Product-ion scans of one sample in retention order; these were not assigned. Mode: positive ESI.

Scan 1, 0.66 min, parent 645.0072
(251.0500, 42) (275.0832, 32) (322.9657, 35) (339.2334, 42) (430.3549, 42) (434.5257, 48) (434.9565, 35) (495.8393, 50) (521.0049, 37) (527.8727, 40) (533.1676, 31) (622.0438, 39) (645.0070, 100)

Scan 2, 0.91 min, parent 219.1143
(84.9631, 41) (148.9958, 26) (171.9881, 25) (174.1109, 22) (200.9495, 24) (213.0096, 23) (214.9294, 20) (217.1018, 100)

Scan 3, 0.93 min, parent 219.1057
(105.0285, 27) (194.9424, 23) (199.0892, 31) (217.1057, 100) (219.1029, 74)

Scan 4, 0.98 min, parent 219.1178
(130.0750, 22) (136.9286, 24) (175.0212, 27) (186.9281, 17) (212.9571, 17) (217.1089, 100)

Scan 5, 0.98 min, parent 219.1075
(84.9599, 21) (98.0656, 45) (101.0635, 38) (133.0125, 20) (168.9062, 19) (175.0854, 17) (177.9961, 23) (180.1054, 32) (186.9323, 25) (196.9341, 29) (200.9387, 29) (204.9892, 39) (212.9477, 26) (216.9351, 28) (217.1107, 71) (219.1048, 100)

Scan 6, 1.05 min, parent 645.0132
(208.1423, 20) (368.8695, 21) (399.9577, 28) (456.1820, 25) (476.1877, 18) (490.1299, 31) (509.7376, 27) (510.7634, 14) (521.0276, 49) (525.1780, 21) (536.7551, 29) (600.8840, 17) (642.0036, 22) (645.0102, 100)

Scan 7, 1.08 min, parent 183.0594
(97.9686, 15) (113.9642, 14) (128.9358, 5) (131.9512, 7) (131.9775, 15) (136.9595, 7) (141.9554, 26) (142.9659, 6) (159.9704, 100) (160.9701, 15) (177.9781, 9)

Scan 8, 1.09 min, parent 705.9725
(84.9124, 8) (84.9597, 9) (204.9338, 6) (220.8687, 6) (292.8303, 5) (330.0250, 6) (365.9153, 6) (367.8322, 6) (392.9362, 7) (394.9561, 5) (409.6973, 12) (436.0084, 7) (440.8300, 6) (446.9582, 6) (457.0068, 16) (468.0586, 9) (473.1248, 6) (477.9958, 6) (497.9867, 7) (507.7258, 8) (516.1277, 7) (538.0316, 6) (539.9973, 7) (564.0197, 6) (578.5014, 11) (580.2684, 8) (596.9803, 7) (601.0206, 6) (602.0057, 8) (603.0199, 8) (626.9343, 6) (644.0086, 100) (645.0256, 7) (646.9611, 6) (703.1018, 5) (705.9724, 18)

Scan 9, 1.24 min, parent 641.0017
(182.9726, 33) (274.9315, 24) (296.8427, 27) (316.9395, 44) (359.1748, 31) (371.1536, 43) (404.9823, 31) (434.7088, 36) (519.0053, 61) (519.9941, 26) (548.7487, 49) (562.0156, 33) (577.3467, 24) (578.7058, 27) (583.2376, 46) (588.7656, 34) (596.1838, 30) (622.0254, 36) (641.0009, 100)

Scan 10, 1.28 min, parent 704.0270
(84.9091, 6) (357.9641, 8) (390.7874, 9) (431.1155, 6) (534.8382, 9) (535.9511, 9) (538.7777, 15) (571.2812, 6) (626.7527, 8) (644.0084, 100) (644.9509, 10) (644.9913, 7) (686.9763, 8) (698.8837, 7)

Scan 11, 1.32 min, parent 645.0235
(258.8589, 40) (303.1351, 40) (309.8568, 52) (338.8314, 62) (386.8475, 59) (438.8346, 38) (547.3013, 100) (552.7642, 98) (576.2137, 43) (603.0341, 48) (622.0305, 48) (643.4919, 95) (645.0148, 86)

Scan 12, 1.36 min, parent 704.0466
(84.9599, 6) (332.9392, 6) (354.8715, 5) (421.8832, 7) (469.1660, 6) (476.9879, 6) (501.9073, 9) (503.0228, 7) (529.8734, 6) (532.1757, 10) (535.9722, 8) (541.9252, 8) (562.7645, 6) (583.0140, 5) (602.0140, 12) (603.0062, 6) (604.0135, 7) (610.7314, 6) (613.7953, 10) (643.8972, 5) (644.0156, 100) (645.0033, 12)

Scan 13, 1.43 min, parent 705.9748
(135.0061, 9) (225.0454, 7) (361.8913, 6) (364.8861, 5) (396.0276, 8) (413.7773, 6) (470.8603, 6) (518.0059, 7) (584.7639, 10) (595.9669, 6) (597.9568, 5) (599.4700, 10) (600.2923, 7) (602.0240, 13) (611.8780, 5) (616.3096, 5) (621.4092, 6) (622.9213, 5) (636.6584, 5) (644.0131, 100) (644.9938, 13) (646.0327, 5) (659.6485, 5) (664.1548, 6) (668.8027, 6) (672.8582, 5) (684.6279, 5) (686.9478, 6)

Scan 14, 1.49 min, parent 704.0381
(143.0589, 10) (225.1604, 6) (335.8846, 7) (412.9208, 6) (428.3934, 8) (466.8444, 6) (475.8294, 7) (480.1250, 8) (498.0974, 6) (498.8205, 6) (505.8638, 6) (510.8507, 7) (588.9519, 7) (602.0167, 7) (609.7227, 7) (618.0483, 7) (627.1039, 9) (630.7831, 8) (642.8907, 6) (644.0106, 100) (645.0026, 9) (646.0085, 8) (677.0226, 7) (683.5833, 9)

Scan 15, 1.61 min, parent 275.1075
(84.9605, 9) (158.9313, 12) (169.1297, 11) (198.9602, 10) (228.0447, 6) (238.1425, 7) (267.0418, 7) (268.9577, 8) (272.9186, 5) (275.1113, 100)

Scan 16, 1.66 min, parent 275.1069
(152.9528, 74) (205.0302, 71) (205.0641, 100) (214.9292, 46) (229.9976, 89) (233.0295, 74) (233.1332, 77) (246.9738, 51) (250.9444, 54) (259.1153, 74) (265.0660, 86) (269.0630, 100)

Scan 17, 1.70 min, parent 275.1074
(158.9282, 10) (175.0039, 8) (195.0343, 8) (212.9464, 7) (217.0176, 9) (228.9224, 12) (231.0795, 6) (233.9307, 6) (237.9258, 11) (238.0711, 8) (258.1691, 5) (259.1179, 36) (271.0501, 9) (272.9348, 5) (275.1070, 100)

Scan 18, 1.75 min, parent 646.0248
(217.0743, 8) (228.9972, 8) (309.9524, 10) (381.2624, 9) (403.0173, 8) (419.9589, 7) (433.8330, 5) (470.8103, 7) (533.0328, 6) (583.6941, 10) (616.9167, 7) (624.3973, 8) (643.9228, 7) (644.0067, 100) (646.0278, 14)

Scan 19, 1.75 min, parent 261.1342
(109.0297, 6) (115.0386, 7) (127.9638, 8) (132.1051, 17) (150.0330, 7) (151.0701, 8) (155.0159, 8) (157.0298, 9) (176.8842, 6) (202.9630, 8) (218.9774, 11) (234.9681, 5) (237.9736, 6) (250.9453, 9) (261.1319, 100)

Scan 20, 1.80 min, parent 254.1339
(89.0608, 43) (103.0367, 33) (133.0872, 42) (140.9468, 10) (147.0605, 10) (166.8734, 8) (186.9361, 9) (195.1249, 10) (207.1206, 14) (237.9572, 6) (239.1496, 100) (243.9308, 8) (248.9211, 6) (254.1374, 7)

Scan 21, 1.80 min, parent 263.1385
(117.0715, 5) (134.9570, 4) (191.8374, 7) (192.8344, 4) (194.0040, 4) (211.9352, 7) (217.0045, 6) (217.0827, 5) (233.9300, 5) (234.9110, 4) (261.1294, 100)

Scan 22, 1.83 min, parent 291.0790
(86.0090, 9) (87.0781, 5) (134.9126, 5) (148.0572, 7) (158.9288, 7) (159.9469, 5) (177.0461, 11) (219.2412, 9) (221.0421, 6) (225.9068, 10) (227.2038, 6) (231.0882, 22) (239.0800, 6) (242.9211, 6) (247.0635, 10) (256.9394, 6) (265.1043, 11) (271.1163, 7) (289.0904, 100)

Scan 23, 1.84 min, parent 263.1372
(105.0334, 3) (167.0756, 3) (230.0424, 4) (256.8977, 4) (261.1293, 100) (263.1364, 43)

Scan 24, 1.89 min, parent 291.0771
(130.9989, 7) (131.0181, 11) (170.1183, 7) (181.0085, 8) (190.0447, 11) (219.9623, 7) (221.8072, 5) (231.0869, 24) (231.9819, 8) (235.0929, 8) (247.0908, 8) (258.9622, 5) (265.1025, 9) (266.8349, 6) (272.0935, 7) (280.8471, 7) (289.0908, 100)

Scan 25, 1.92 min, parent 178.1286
(84.0511, 25) (84.9635, 40) (97.1020, 60) (119.0462, 100) (128.9539, 49) (131.0002, 35) (133.0996, 41) (145.0761, 35) (153.0510, 38) (172.9542, 29)

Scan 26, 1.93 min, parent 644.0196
(324.8460, 7) (348.1407, 7) (355.0067, 7) (394.0754, 6) (399.9628, 10) (415.1327, 9) (457.9340, 6) (468.8675, 6) (485.1139, 5) (533.8729, 8) (546.3531, 9) (582.0396, 7) (589.9287, 7) (591.8546, 6) (602.0224, 24) (603.0148, 6) (611.0940, 6) (619.0090, 7) (644.0148, 100)

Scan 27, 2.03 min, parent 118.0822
(76.0848, 100) (93.9616, 71)

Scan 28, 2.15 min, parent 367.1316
(90.9746, 8) (95.0839, 9) (145.0094, 7) (152.9914, 6) (163.0309, 16) (173.1134, 6) (177.0410, 6) (196.9675, 7) (207.0581, 6) (231.0551, 8) (231.9536, 12) (233.0732, 31) (251.0779, 11) (277.0951, 17) (289.1206, 6) (295.1009, 6) (304.0674, 5) (315.3687, 7) (318.9241, 7) (319.1130, 6) (321.1227, 100) (322.1239, 15) (322.8949, 5) (323.1264, 5) (325.2979, 5) (337.2026, 5) (339.9825, 9) (340.1494, 6) (342.9799, 5) (344.8774, 5) (365.1782, 6)

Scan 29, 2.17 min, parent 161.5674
(89.0564, 15) (95.0229, 12) (113.0355, 47) (117.9783, 10) (119.0058, 25) (120.0109, 10) (121.9738, 7) (122.0385, 14) (126.0439, 100) (126.8623, 9) (139.0537, 55) (143.0012, 16) (145.0134, 12) (148.0578, 30) (149.0590, 11) (153.9551, 14)

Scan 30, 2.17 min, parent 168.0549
(84.9587, 13) (103.9841, 4) (120.9800, 3) (125.9887, 3) (126.0470, 6) (127.0342, 10) (133.0360, 4) (133.0684, 5) (139.0520, 20) (143.9966, 4) (148.0546, 9) (154.9698, 4) (155.0420, 7) (162.0083, 9) (166.0930, 7) (168.0558, 100)

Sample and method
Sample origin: Homo sapiens
MS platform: maXis impact HD
Extract: 90% ethanol-water
Material: stool (fecal swab)
Method: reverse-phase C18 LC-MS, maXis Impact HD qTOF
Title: American Gut Phase 1 - Metabolomics
